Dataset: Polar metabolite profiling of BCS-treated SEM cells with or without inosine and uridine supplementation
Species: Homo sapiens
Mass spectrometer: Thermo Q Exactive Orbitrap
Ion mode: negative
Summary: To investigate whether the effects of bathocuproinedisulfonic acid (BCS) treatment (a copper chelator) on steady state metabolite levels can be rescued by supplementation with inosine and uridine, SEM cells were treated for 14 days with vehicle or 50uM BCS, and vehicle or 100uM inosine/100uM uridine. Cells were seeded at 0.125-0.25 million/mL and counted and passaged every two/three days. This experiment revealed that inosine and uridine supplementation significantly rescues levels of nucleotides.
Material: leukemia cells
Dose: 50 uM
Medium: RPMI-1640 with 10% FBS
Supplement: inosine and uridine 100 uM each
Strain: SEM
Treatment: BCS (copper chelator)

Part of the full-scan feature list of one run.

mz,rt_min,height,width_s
94.981,0.16,3.7e6,16
94.981,0.36,3.5e6,11
94.981,0.76,3.4e6,6
94.981,0.92,3.5e6,12
94.981,1.10,3.5e6,10
94.981,1.41,3.7e6,22
80.965,1.84,1.8e6,87
283.264,1.88,1.1e7,21
846.592,1.88,1.7e6,66
255.233,1.92,1.8e7,22
227.202,1.92,9.0e6,18
749.192,1.92,1.7e6,25
382.005,1.94,7.6e6,25
885.554,1.94,5.1e6,24
276.987,1.94,3.7e6,23
851.004,1.94,2.0e6,23
423.026,1.96,4.0e6,24
788.549,1.96,3.7e6,23
379.032,1.96,3.4e6,24
423.020,1.96,2.7e6,22
820.574,1.96,2.4e6,47
379.027,1.96,1.8e6,24
818.559,1.96,1.8e6,11
420.033,1.96,1.7e6,24
308.981,1.98,4.1e6,25
248.080,1.98,2.1e6,15
425.994,2.00,1.0e7,23
381.012,2.00,7.5e6,25
155.994,2.00,5.0e6,22
259.984,2.00,2.0e6,24
847.005,2.02,7.9e7,23
94.114,2.02,3.6e6,23
347.034,2.02,2.3e6,24
226.018,2.03,1.4e8,24
454.968,2.03,7.5e6,23
422.996,2.05,6.2e8,24
379.006,2.05,5.5e8,24
153.998,2.05,1.0e8,24
333.014,2.05,8.5e7,23
306.985,2.05,5.3e7,25
350.975,2.05,4.5e7,24
242.013,2.05,2.8e7,24
152.990,2.05,1.4e7,24
332.006,2.05,8.3e6,24
349.008,2.05,6.7e6,24
408.980,2.05,6.5e6,21
364.989,2.05,4.8e6,14
180.013,2.05,3.5e6,25
260.992,2.05,3.3e6,24
275.979,2.05,2.9e6,24
224.003,2.05,2.3e6,22
212.003,2.05,1.7e6,22
265.029,2.07,5.0e6,22
157.124,2.11,4.1e6,16
374.245,2.11,1.9e6,28
333.091,2.13,1.8e6,18
192.050,2.15,2.0e6,16
242.176,2.21,9.9e6,16
364.990,2.21,3.2e6,11
228.161,2.23,3.1e6,10
325.184,2.32,1.2e7,5
311.169,2.32,8.1e6,5
339.200,2.32,5.8e6,5
236.003,2.40,2.6e6,12
129.057,2.40,2.1e6,15
135.058,2.42,9.9e6,14
155.987,2.42,7.7e6,10
703.998,2.42,3.2e6,12
259.031,2.47,1.2e7,23
135.058,2.63,4.2e6,10
646.987,2.78,5.9e6,29
364.990,2.78,2.3e6,9
458.909,2.80,9.9e6,22
138.987,2.84,4.4e6,7
94.981,2.84,3.9e6,85
110.992,2.88,6.7e6,3
178.993,2.90,8.9e6,40
148.995,2.90,5.8e6,40
126.969,2.92,1.0e7,7
460.904,2.95,1.8e6,26
338.957,2.97,6.5e6,22
365.975,2.97,5.2e6,17
426.937,2.99,2.1e8,22
154.964,3.01,3.3e7,30
228.951,3.01,1.5e7,29
292.964,3.01,1.1e7,24
186.958,3.01,6.8e6,34
185.965,3.01,4.8e6,25
382.947,3.01,3.8e6,36
156.960,3.01,3.1e6,28
126.969,3.03,1.3e7,31
123.010,3.05,2.9e6,32
114.969,3.05,1.9e6,16
184.962,3.07,7.8e7,33
138.021,3.07,6.9e6,6
142.964,3.07,3.7e6,38
136.005,3.09,2.3e6,43
110.992,3.11,3.2e7,10
823.915,3.11,2.4e6,40
155.968,3.11,2.4e6,22
410.960,3.13,3.5e6,16
822.912,3.17,7.3e6,26
106.997,3.17,3.2e6,6
257.955,3.17,1.7e6,8
492.931,3.18,2.4e6,7
395.169,3.20,3.2e6,18
289.953,3.20,2.9e6,28
257.959,3.22,3.2e6,11
258.008,3.22,3.1e6,5
87.996,3.22,2.0e6,10
152.985,3.22,1.9e6,21
395.015,3.22,1.8e6,6
229.959,3.24,6.4e6,89
394.753,3.24,2.9e6,14
122.992,3.26,5.0e7,8
395.179,3.26,2.7e6,13
138.981,3.26,1.7e6,13
262.989,3.28,2.1e6,18
87.996,3.30,2.6e6,5
94.996,3.32,3.7e6,16
138.992,3.32,2.9e6,20
291.956,3.32,2.1e6,32
106.997,3.34,3.9e6,11
168.985,3.38,9.8e6,116
155.977,3.38,2.2e6,34
321.985,3.39,2.7e6,22
395.007,3.39,2.5e6,20
152.985,3.39,2.5e6,6
122.992,3.41,5.8e7,10
153.989,3.41,2.0e6,25
258.093,3.43,8.4e6,15
395.176,3.43,4.4e6,21
258.007,3.43,2.4e6,7
273.969,3.43,1.7e6,18
258.998,3.45,2.6e6,29
394.747,3.45,2.2e6,9
394.923,3.45,2.1e6,9
129.021,3.47,5.3e6,15
262.983,3.47,2.9e6,47
257.938,3.47,2.4e6,24
394.930,3.49,5.3e6,29
123.996,3.51,4.7e6,81
138.993,3.51,3.5e6,18
214.996,3.51,2.8e6,90
106.997,3.53,5.7e6,17
110.992,3.55,5.2e7,26
153.994,3.55,1.5e7,39
135.987,3.55,8.3e6,106
232.993,3.55,4.2e6,95
260.969,3.55,3.4e6,8
138.969,3.55,2.2e6,30
87.885,3.57,1.5e7,28
394.761,3.57,3.7e6,37
82.996,3.57,2.5e6,113
167.989,3.57,1.8e6,18
164.019,3.59,2.5e6,52
259.963,3.59,1.9e6,15
410.959,3.61,2.5e6,9
152.990,3.66,2.4e8,115
122.992,3.66,6.0e7,30
110.992,3.66,5.7e7,8
124.995,3.66,1.3e7,54
154.986,3.66,1.2e7,72
226.009,3.66,6.2e6,100
138.993,3.66,3.7e6,13
235.978,3.66,3.2e6,21
200.014,3.66,2.6e6,84
241.974,3.66,2.5e6,102
229.999,3.66,2.0e6,8
233.977,3.66,2.0e6,44
258.011,3.68,4.2e6,9
176.985,3.68,2.3e6,48
198.991,3.70,1.3e7,108
257.955,3.70,4.7e6,8
218.991,3.70,2.1e6,22
197.007,3.70,1.8e6,24
258.004,3.72,5.2e6,38
106.997,3.72,4.7e6,16
139.024,3.72,2.5e6,28
173.008,3.74,2.6e6,39
189.980,3.74,2.5e6,31
152.985,3.74,2.4e6,7
257.967,3.76,2.3e7,106
260.980,3.78,4.0e7,107
205.987,3.78,2.0e7,110
153.994,3.78,1.3e7,6
305.978,3.78,1.9e6,28
273.969,3.80,2.0e6,14
151.995,3.80,2.0e6,46
201.993,3.82,6.7e6,106
153.989,3.82,3.5e6,30
395.015,3.82,2.8e6,14
87.885,3.84,1.9e7,13
177.980,3.84,4.6e6,56
197.987,3.85,1.5e8,117
352.971,3.85,1.6e7,100
121.000,3.85,2.5e6,38
88.106,3.85,2.3e6,56
230.996,3.85,1.7e6,10
260.987,3.87,2.8e7,104
